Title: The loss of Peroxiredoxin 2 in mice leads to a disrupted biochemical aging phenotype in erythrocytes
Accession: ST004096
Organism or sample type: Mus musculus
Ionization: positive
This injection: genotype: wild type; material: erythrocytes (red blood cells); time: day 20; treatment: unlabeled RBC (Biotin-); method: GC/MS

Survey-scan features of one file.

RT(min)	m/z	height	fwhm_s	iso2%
9.85	225.2	7.4e4	2	-
9.85	369.2	7.3e4	2	-
9.85	193.1	7.1e4	5	-
9.87	146.6	7.8e4	2	-
9.87	76.5	8.3e4	1	-
9.89	72.3	7.4e4	2	-
9.90	355.2	9.4e4	1	-
9.91	429.2	1.6e5	1	-
9.91	221.2	1.4e5	2	-
9.91	221.0	1.4e5	1	-
9.92	281.1	1.7e5	2	-
9.98	146.4	9.2e4	3	-
9.99	190.9	7.4e4	3	-
9.99	72.2	6.5e4	1	-
10.00	132.8	8.7e4	3	-
10.02	205.4	7.3e4	2	-
10.02	387.2	2.8e5	1	-
10.02	388.4	1.6e5	1	-
10.02	116.2	1.3e5	2	-
10.02	459.1	1.2e5	1	-
10.02	389.3	1.2e5	2	-
10.02	223.2	1.2e5	2	-
10.02	61.3	6.7e4	2	-
10.03	215.2	2.2e5	1	-
10.03	328.1	2.0e5	1	-
10.03	134.1	1.7e5	1	-
10.03	214.0	1.4e5	2	-
10.03	143.1	1.4e5	1	-
10.03	163.2	1.4e5	1	-
10.03	206.3	1.2e5	1	-
10.03	204.1	1.2e5	1	-
10.03	209.1	1.1e5	3	-
10.03	60.1	1.0e5	1	-
10.03	196.1	9.8e4	2	-
10.03	190.3	9.7e4	1	-
10.03	193.0	9.6e4	2	-
10.03	61.1	9.3e4	2	-
10.03	341.1	8.8e4	1	-
10.03	65.1	8.2e4	1	-
10.03	176.0	8.1e4	2	-
10.03	135.1	7.8e4	2	-
10.03	314.2	7.4e4	1	-
10.03	285.1	7.2e4	1	29
10.03	296.3	7.0e4	2	-
10.03	153.1	6.6e4	2	-
10.03	342.3	6.1e4	1	-
10.03	189.2	6.0e4	2	-
10.03	203.2	2.9e5	1	-
10.03	127.0	2.9e5	1	-
10.03	191.2	2.8e5	2	-
10.03	77.1	2.6e5	2	-
10.03	89.1	2.4e5	1	-
10.03	58.1	2.3e5	1	-
10.03	145.2	2.3e5	2	-
10.03	99.0	2.3e5	1	-
10.03	71.1	2.3e5	1	-
10.03	91.1	2.2e5	2	-
10.03	126.1	2.2e5	2	-
10.03	298.1	2.1e5	1	-
10.03	160.2	2.0e5	1	-
10.03	57.1	1.9e5	1	-
10.03	212.2	1.9e5	1	-
10.03	210.1	1.9e5	2	-
10.03	214.5	1.7e5	2	-
10.03	115.0	1.7e5	1	-
10.03	102.0	1.6e5	1	-
10.03	86.1	1.5e5	2	-
10.03	213.2	1.5e5	1	-
10.03	222.7	1.4e5	3	-
10.03	238.0	1.3e5	1	-
10.03	176.2	1.3e5	1	-
10.03	174.2	1.3e5	1	-
10.03	129.1	1.1e5	2	-
10.03	90.1	1.1e5	2	-
10.03	70.2	1.1e5	2	-
10.03	119.1	1.1e5	1	-
10.03	159.1	9.9e4	1	-
10.03	175.1	9.6e4	1	-
10.03	55.0	9.6e4	2	-
10.03	194.2	9.4e4	1	-
10.03	63.1	8.1e4	1	-
10.03	96.1	7.9e4	3	-
10.03	155.1	7.7e4	1	-
10.03	128.0	7.7e4	2	-
10.03	239.1	7.7e4	1	-
10.03	205.2	7.6e4	2	-
10.03	329.2	7.4e4	2	-
10.03	118.2	6.7e4	2	-
10.03	154.0	6.4e4	2	-
10.03	164.2	6.1e4	2	-
10.03	87.1	5.9e4	2	-
10.04	124.5	2.8e5	2	-
10.04	144.9	1.5e5	2	-
10.04	118.0	8.3e4	2	-
10.04	595.3	8.0e4	1	-
10.04	88.2	7.8e4	1	-
10.04	93.0	6.7e4	2	-
10.04	173.5	6.2e4	1	-
10.06	281.1	1.1e5	7	-
10.06	217.2	2.0e5	1	-
10.07	265.2	2.2e5	1	-
10.07	280.1	1.2e5	1	-
10.07	264.6	9.3e4	1	-
10.07	266.1	8.3e4	1	-
10.07	71.6	6.0e4	1	-
10.07	95.2	6.1e4	1	-
10.08	205.5	6.8e4	3	-
10.08	66.4	6.2e4	2	-
10.09	76.9	7.9e4	2	-
10.10	96.3	9.3e4	2	-
10.11	69.0	7.9e4	2	-
10.11	273.1	1.9e5	1	-
10.11	256.5	1.0e5	1	-
10.11	130.9	8.6e4	1	-
10.11	229.2	8.3e4	2	-
10.11	361.3	7.2e4	1	-
10.11	119.0	6.6e4	1	-
10.11	241.1	1.2e5	1	-
10.11	133.1	1.2e5	2	-
10.11	361.0	6.9e4	2	-
10.11	71.3	6.8e4	1	-
10.12	143.1	1.7e5	1	-
10.12	200.2	1.2e5	1	-
10.12	72.0	1.1e5	3	-
10.12	214.2	9.4e4	1	-
10.12	217.2	9.3e4	2	-
10.12	204.3	8.8e4	2	-
10.12	146.0	8.1e4	1	-
10.12	59.1	8.0e4	2	-
10.12	216.2	7.6e4	1	-
10.12	215.2	7.4e4	1	-
10.12	130.1	6.5e4	2	-
10.12	128.2	6.3e4	1	-
10.12	218.2	1.3e5	1	-
10.12	141.4	1.2e5	1	-
10.12	172.2	8.5e4	1	-
10.12	189.0	7.5e4	2	-
10.12	144.2	7.3e4	2	-
10.14	206.5	1.3e5	3	-
10.16	157.1	2.0e5	1	22
10.16	142.2	1.2e5	1	-
10.16	256.4	7.0e4	1	-
10.19	193.0	8.5e4	2	-
10.23	96.1	7.0e4	2	-
10.23	280.8	6.7e4	2	-
10.24	75.5	1.1e5	3	-
10.24	190.5	8.3e4	2	-
10.25	216.1	1.5e5	1	-
10.25	319.3	8.6e4	1	-
10.26	191.1	1.3e5	3	-
10.26	133.1	1.1e5	2	-
10.26	219.3	7.0e4	2	-
10.27	205.2	9.0e4	3	-
10.27	69.1	7.3e4	2	-
10.27	204.1	1.7e5	1	-
10.28	206.2	8.3e4	3	-
10.28	96.1	7.2e4	3	-
10.28	132.7	6.7e4	3	-
10.29	221.3	1.2e5	2	-
10.29	281.1	9.8e4	3	-
10.31	148.2	8.7e4	6	-
10.31	208.2	1.6e5	3	-
10.33	72.5	1.7e5	2	-
10.33	74.2	1.2e5	3	-
10.33	117.0	2.1e5	2	-
10.33	285.2	1.2e5	2	-
10.33	131.2	8.5e4	1	-
10.33	129.2	7.8e4	2	-
10.33	55.1	6.0e4	1	-
10.34	77.1	1.2e5	4	-
10.36	66.1	6.0e4	1	-
10.38	282.1	8.4e4	1	-
10.39	146.3	6.9e4	1	-
10.40	405.3	7.5e4	1	-
10.41	327.1	1.5e5	1	-
10.41	156.1	1.1e5	2	-
10.41	404.9	7.5e4	2	-
10.41	205.0	6.3e4	3	-
10.41	69.1	6.9e4	1	-
10.41	406.2	6.7e4	2	-
10.41	328.0	6.1e4	2	-
10.43	206.2	1.1e5	7	-
10.43	209.2	8.4e4	3	-
10.43	132.5	6.5e4	2	-
10.43	148.5	6.9e4	3	-
10.45	264.3	1.1e5	1	-
10.45	149.1	9.3e4	2	-
10.46	221.2	6.4e4	2	-
10.46	131.1	6.3e4	1	-
10.47	191.1	9.0e4	2	-
10.47	170.2	6.9e4	1	-
10.50	281.1	9.3e4	1	-
10.50	429.1	7.3e4	1	-
10.51	518.2	1.6e5	1	-
10.51	428.2	1.4e5	2	-
10.51	188.1	2.0e5	1	-
10.51	174.2	1.2e5	1	-
10.51	100.0	9.0e4	1	-
10.51	189.0	1.2e5	1	-
10.54	209.1	8.3e4	3	-
10.55	95.9	7.6e4	4	-
10.55	146.3	2.2e5	2	-
10.55	231.1	2.0e5	1	-
10.55	305.1	1.4e5	1	26
10.55	291.2	1.3e5	1	-
10.55	216.3	1.2e5	1	-
10.55	145.0	9.3e4	1	-
10.55	59.1	8.8e4	1	-
10.55	116.1	7.1e4	1	-
10.55	187.9	6.7e4	2	-
10.55	200.2	6.4e4	1	-
10.55	317.1	6.3e4	2	-
10.55	232.2	6.1e4	1	-
10.55	306.1	6.1e4	2	-
10.55	143.1	6.1e4	1	-
10.55	177.2	6.0e4	1	-
10.56	133.1	2.9e5	1	-
10.56	103.1	2.5e5	1	-
10.56	202.0	2.2e5	1	-
10.56	219.2	1.7e5	1	-
10.56	131.1	1.5e5	1	-
10.56	145.7	1.2e5	1	-
10.56	128.4	1.1e5	1	-
10.56	221.1	9.3e4	1	-
10.56	169.2	7.2e4	1	-
10.56	132.6	7.0e4	2	-
10.56	156.2	8.0e4	1	-
10.56	69.0	6.2e4	2	-
10.58	76.1	8.4e4	1	-
10.59	149.3	6.3e4	1	-
10.60	132.4	1.7e5	1	-
10.60	70.1	8.2e4	2	-
10.60	55.1	2.2e5	1	-
10.60	78.1	2.0e5	1	-
10.60	77.1	2.0e5	2	-
10.60	104.1	1.6e5	1	-
10.60	71.2	1.6e5	1	-
10.60	119.2	1.4e5	1	-
10.60	56.2	1.2e5	2	-
10.60	69.1	1.1e5	1	-
10.60	117.1	1.1e5	2	-
10.60	209.2	1.0e5	2	-
10.60	79.1	9.7e4	1	-
10.60	118.3	8.7e4	1	-
10.60	89.0	8.5e4	2	-
10.60	76.4	6.6e4	2	-
10.61	65.0	1.3e5	1	-
10.61	134.1	8.7e4	1	-
10.61	85.2	5.9e4	2	-
10.63	193.4	5.9e4	2	-
10.63	76.0	7.7e4	2	-
10.64	131.1	7.4e4	1	-
10.64	143.2	6.6e4	1	-
10.64	285.2	6.6e4	2	-
10.64	177.2	6.0e4	2	-
10.64	205.2	2.1e5	2	-
10.64	129.1	1.7e5	1	-
10.64	133.1	1.7e5	1	17
10.64	103.1	1.4e5	1	-
10.64	190.1	1.1e5	1	-
10.64	148.1	1.0e5	2	-
10.64	146.2	1.0e5	2	-
10.64	231.2	8.2e4	1	-
10.64	59.1	7.3e4	1	-
10.64	132.1	6.3e4	2	-
10.64	157.1	6.1e4	1	-
10.64	273.2	5.9e4	2	-
10.65	72.3	2.1e5	2	-
10.65	188.2	1.8e5	1	-
10.65	117.1	1.8e5	1	-
10.65	149.1	9.2e4	1	-
10.69	75.3	1.2e5	1	-
10.69	281.4	8.0e4	2	-
10.70	206.5	1.3e5	1	-
10.72	254.3	7.3e4	1	-
10.72	188.3	7.2e4	1	-
10.72	189.1	6.2e4	2	-
10.72	154.1	2.5e5	2	-
10.72	96.1	1.2e5	2	-
10.73	146.1	2.1e5	2	-
10.73	129.1	1.8e5	2	-
10.73	77.0	1.1e5	2	-
10.73	115.0	9.5e4	2	-
10.73	314.4	7.4e4	2	-
10.73	177.1	7.3e4	2	-
10.73	84.2	6.9e4	2	-
10.73	299.3	6.4e4	2	-
10.73	113.1	6.0e4	1	-
10.73	154.3	2.8e5	2	-
10.73	59.1	2.7e5	1	-
10.73	133.1	2.7e5	2	-
10.73	218.2	2.1e5	1	-
10.73	316.2	2.0e5	1	-
10.73	86.0	1.9e5	2	-
10.73	88.2	1.9e5	1	-
10.73	114.1	1.7e5	1	-
10.73	102.0	1.6e5	1	-
10.73	202.3	1.5e5	1	-
10.73	214.2	1.5e5	1	-
10.73	131.1	1.5e5	1	-
10.73	115.2	1.3e5	2	-
10.73	229.2	1.3e5	2	-
10.73	191.1	1.3e5	2	-
10.73	217.1	1.3e5	1	-
10.73	219.2	1.2e5	1	-
10.73	117.0	1.2e5	1	-
10.73	103.0	1.2e5	1	-
10.73	55.0	1.1e5	1	-
10.73	112.1	1.0e5	2	-
10.73	132.1	9.7e4	2	-
10.73	57.1	9.6e4	1	-
10.73	315.3	9.5e4	1	-
10.73	142.3	9.3e4	2	-
10.73	216.0	9.2e4	1	-
10.73	199.5	9.2e4	1	-
10.73	145.1	9.1e4	1	-
10.73	69.1	8.6e4	2	-
10.73	116.1	8.4e4	1	-
10.73	160.1	8.2e4	1	-
10.73	170.3	7.4e4	2	-
10.73	215.2	6.7e4	1	-
10.73	81.0	6.5e4	2	-
10.73	188.2	6.4e4	1	-
10.73	58.0	6.4e4	1	-
10.73	272.3	6.3e4	1	-
10.73	330.2	6.1e4	2	-
10.73	97.1	6.1e4	2	-
10.73	153.0	6.0e4	2	-
10.74	172.1	1.8e5	1	-
10.74	148.1	1.7e5	1	-
10.74	126.1	1.1e5	1	-
10.74	186.1	1.1e5	1	-
10.74	71.1	9.6e4	1	-
10.74	85.1	9.5e4	1	-
10.74	101.1	9.2e4	1	-
10.74	140.1	9.2e4	1	-
10.74	216.5	8.7e4	2	-
10.74	99.6	6.8e4	2	-
10.74	87.2	6.5e4	1	-
10.74	67.3	6.0e4	1	-
10.74	209.1	1.2e5	2	-
10.74	149.1	1.0e5	2	-
10.77	221.2	1.1e5	1	-
10.77	191.1	2.7e5	1	28
10.77	189.2	1.7e5	1	-
10.77	281.1	1.5e5	2	-
10.77	190.1	8.0e4	2	-
10.77	204.2	1.0e5	2	-
10.79	117.1	9.3e4	2	-
10.79	129.1	6.0e4	1	-
10.80	206.0	1.0e5	2	-
10.81	145.5	6.0e4	3	-
10.82	217.1	6.8e4	1	-
10.82	218.2	6.8e4	1	-
10.84	206.4	8.2e4	3	-
10.86	69.1	6.2e4	2	-
10.87	77.2	7.9e4	2	-
10.87	95.7	8.8e4	2	-
10.87	117.1	7.1e4	2	-
10.88	148.1	9.8e4	3	-
10.88	299.3	8.3e4	2	26
10.88	191.1	7.9e4	3	-
10.90	72.2	6.1e4	5	-
10.92	132.9	7.2e4	2	-
10.95	217.3	9.8e4	1	-
10.99	199.5	7.2e4	2	-
10.99	305.2	2.9e5	1	-
10.99	131.0	2.9e5	1	-
10.99	188.4	2.5e5	2	-
10.99	216.0	2.4e5	1	-
10.99	291.2	2.3e5	1	-
10.99	345.1	1.6e5	1	-
10.99	221.2	1.6e5	2	-
10.99	132.2	1.4e5	1	-
10.99	116.0	1.4e5	1	-
10.99	243.1	1.4e5	1	-
10.99	306.2	1.2e5	1	-
10.99	319.3	1.1e5	1	-
10.99	157.1	1.0e5	1	-
10.99	200.1	9.9e4	1	-
10.99	230.2	9.2e4	1	-
10.99	317.1	9.1e4	1	-
10.99	229.2	8.8e4	2	-
10.99	89.1	8.7e4	1	-
10.99	232.1	8.6e4	1	-
10.99	144.3	8.2e4	1	-
10.99	187.4	8.1e4	1	-
10.99	119.1	8.1e4	2	-
10.99	307.2	7.9e4	1	-
10.99	169.3	7.9e4	1	-
10.99	54.9	7.9e4	2	-
10.99	104.1	7.4e4	1	-
10.99	245.1	6.9e4	1	-
10.99	114.9	6.6e4	1	-
10.99	271.1	6.4e4	1	-
10.99	177.1	6.1e4	2	-
10.99	155.2	6.1e4	1	-
10.99	198.4	6.1e4	1	-
10.99	69.0	6.1e4	2	-
10.99	435.4	6.1e4	1	-
